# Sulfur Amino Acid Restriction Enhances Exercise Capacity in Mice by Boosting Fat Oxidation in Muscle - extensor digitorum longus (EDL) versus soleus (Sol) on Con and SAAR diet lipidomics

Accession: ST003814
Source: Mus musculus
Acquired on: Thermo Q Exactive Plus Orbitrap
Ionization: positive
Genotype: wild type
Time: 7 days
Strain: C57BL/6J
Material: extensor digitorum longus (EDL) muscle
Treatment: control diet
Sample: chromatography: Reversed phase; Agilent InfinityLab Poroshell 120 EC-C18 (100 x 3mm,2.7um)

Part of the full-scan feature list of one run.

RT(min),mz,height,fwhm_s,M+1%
18.18,780.708,2.0e6,10,56
18.18,748.645,1.1e6,11,46
18.18,766.692,1.1e6,11,59
18.18,608.634,5.8e5,17,41
18.18,948.859,4.8e5,11,53
18.18,591.608,3.8e5,24,44
18.18,577.519,3.3e5,14,-
18.18,265.252,3.0e5,200,-
18.18,485.273,3.0e5,140,-
18.18,715.584,2.7e5,7,-
18.18,849.755,2.3e5,6,-
18.20,793.711,9.5e5,14,-
18.20,794.725,9.0e5,7,43
18.20,678.712,4.8e5,40,65
18.20,982.844,4.2e5,11,56
18.20,790.704,4.0e5,18,-
18.20,888.709,2.7e5,21,-
18.20,283.263,2.7e5,194,-
18.20,377.196,2.3e5,84,-
18.20,665.701,2.3e5,45,-
18.22,800.668,1.2e6,11,51
18.22,647.990,6.6e5,8,46
18.22,784.677,5.9e5,106,-
18.22,528.478,5.5e5,10,41
18.22,511.451,4.8e5,8,-
18.22,512.301,4.2e5,197,41
18.22,685.415,3.3e5,7,-
18.22,381.167,2.9e5,77,-
18.22,598.556,2.8e5,7,-
18.22,914.750,2.7e5,6,-
18.22,941.800,2.3e5,18,-
18.25,681.419,1.3e6,11,47
18.25,772.636,9.5e5,8,-
18.25,669.440,8.7e5,10,44
18.25,797.688,7.3e5,172,-
18.25,708.512,3.7e5,13,-
18.25,741.599,3.7e5,11,51
18.25,522.561,3.4e5,10,43
18.25,810.661,3.0e5,21,69
18.25,994.844,2.4e5,14,-
